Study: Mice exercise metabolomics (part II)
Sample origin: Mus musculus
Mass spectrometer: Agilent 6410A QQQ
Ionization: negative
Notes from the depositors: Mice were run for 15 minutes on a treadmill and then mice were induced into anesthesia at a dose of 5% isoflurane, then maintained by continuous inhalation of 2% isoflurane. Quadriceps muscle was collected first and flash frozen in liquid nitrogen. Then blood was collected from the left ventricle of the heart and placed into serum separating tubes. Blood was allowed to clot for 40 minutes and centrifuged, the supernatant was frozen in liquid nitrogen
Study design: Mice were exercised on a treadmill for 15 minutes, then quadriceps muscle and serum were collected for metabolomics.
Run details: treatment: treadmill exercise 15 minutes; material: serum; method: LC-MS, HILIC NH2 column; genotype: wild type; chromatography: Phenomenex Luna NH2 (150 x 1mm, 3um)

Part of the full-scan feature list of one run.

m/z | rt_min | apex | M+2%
593.099 | 11.09 | 1.2e3 | -
208.077 | 11.09 | 1.0e3 | -
605.086 | 11.09 | 1.0e3 | -
344.016 | 11.09 | 9.8e2 | -
111.076 | 11.09 | 9.1e2 | -
797.206 | 11.09 | 8.7e2 | -
299.034 | 11.12 | 2.0e3 | -
590.107 | 11.12 | 1.7e3 | -
218.055 | 11.14 | 1.2e3 | -
301.032 | 11.14 | 9.1e2 | -
855.165 | 11.14 | 8.3e2 | -
420.957 | 11.16 | 9.1e2 | -
451.091 | 11.17 | 1.6e3 | -
342.020 | 11.17 | 1.5e3 | -
651.058 | 11.19 | 1.2e3 | -
208.072 | 11.19 | 1.0e3 | -
306.043 | 11.19 | 9.7e2 | -
127.003 | 11.19 | 8.4e2 | -
362.999 | 11.21 | 2.2e3 | -
299.039 | 11.21 | 1.6e3 | -
356.995 | 11.22 | 8.9e2 | -
400.974 | 11.26 | 3.1e3 | 31
345.009 | 11.26 | 1.5e3 | -
227.200 | 11.26 | 8.8e2 | -
179.058 | 11.27 | 1.5e3 | -
458.930 | 11.27 | 1.5e3 | -
456.935 | 11.27 | 1.2e3 | -
325.027 | 11.29 | 8.8e2 | -
193.055 | 11.31 | 1.3e3 | -
233.002 | 11.32 | 9.0e2 | -
130.993 | 11.36 | 9.3e2 | -
142.021 | 11.37 | 9.6e2 | -
150.888 | 11.39 | 1.1e3 | -
188.940 | 11.41 | 1.0e3 | -
92.929 | 11.42 | 2.4e3 | -
198.893 | 11.42 | 1.1e3 | -
200.890 | 11.44 | 9.0e2 | -
469.100 | 11.47 | 1.4e3 | -
299.031 | 11.49 | 8.8e2 | -
267.110 | 11.54 | 1.3e3 | -
